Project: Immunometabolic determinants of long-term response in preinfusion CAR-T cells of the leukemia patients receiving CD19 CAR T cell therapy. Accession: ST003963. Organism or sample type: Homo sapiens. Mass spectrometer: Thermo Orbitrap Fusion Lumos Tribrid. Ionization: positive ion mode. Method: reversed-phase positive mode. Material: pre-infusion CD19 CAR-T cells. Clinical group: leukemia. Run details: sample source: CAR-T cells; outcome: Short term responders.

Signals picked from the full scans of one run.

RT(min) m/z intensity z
12.05 125.9862 1.3e7 1
12.05 139.9878 1.1e7 1
12.05 111.0201 8.4e6 -
12.05 167.0127 8.3e6 1
12.05 112.0178 3.7e6 -
12.05 255.9442 3.5e6 1
12.05 273.9170 2.9e6 -
12.05 143.9968 1.8e6 -
12.39 158.9613 2.8e6 -
12.53 124.0869 6.0e6 1
12.53 140.0818 2.9e6 1
12.56 159.1127 1.5e6 -
12.58 118.0862 1.6e6 -
12.80 113.9636 2.5e6 -
12.83 158.9613 5.2e6 -
12.88 118.0862 1.8e6 -
13.12 141.9586 1.8e6 -
13.20 141.9586 2.0e6 -
13.22 118.0862 1.8e6 -
13.81 141.9586 3.0e6 -
13.81 131.1178 2.1e6 -
13.84 124.0523 2.1e6 -
13.93 159.1127 1.8e6 -
13.94 124.0523 2.0e6 -
13.94 123.0553 1.9e6 -
14.02 113.9636 1.5e6 1
14.03 136.0617 5.6e6 -
14.04 131.1178 2.1e6 -
14.08 141.9586 2.7e6 -
14.11 124.0523 2.1e6 1
14.19 124.0523 2.1e6 -
14.24 141.9586 2.8e6 1
14.53 124.0523 2.4e6 -
14.53 123.0553 2.0e6 -
14.62 118.0862 2.2e6 1
14.85 118.0862 1.9e6 -
14.88 123.0553 1.9e6 -
14.92 268.2456 1.7e7 1
14.92 373.0985 1.5e7 1
14.92 223.0638 1.2e7 -
14.93 371.1014 7.8e7 -
14.93 297.0826 1.2e7 -
14.93 357.0673 4.8e6 1
14.93 445.1201 2.6e6 1
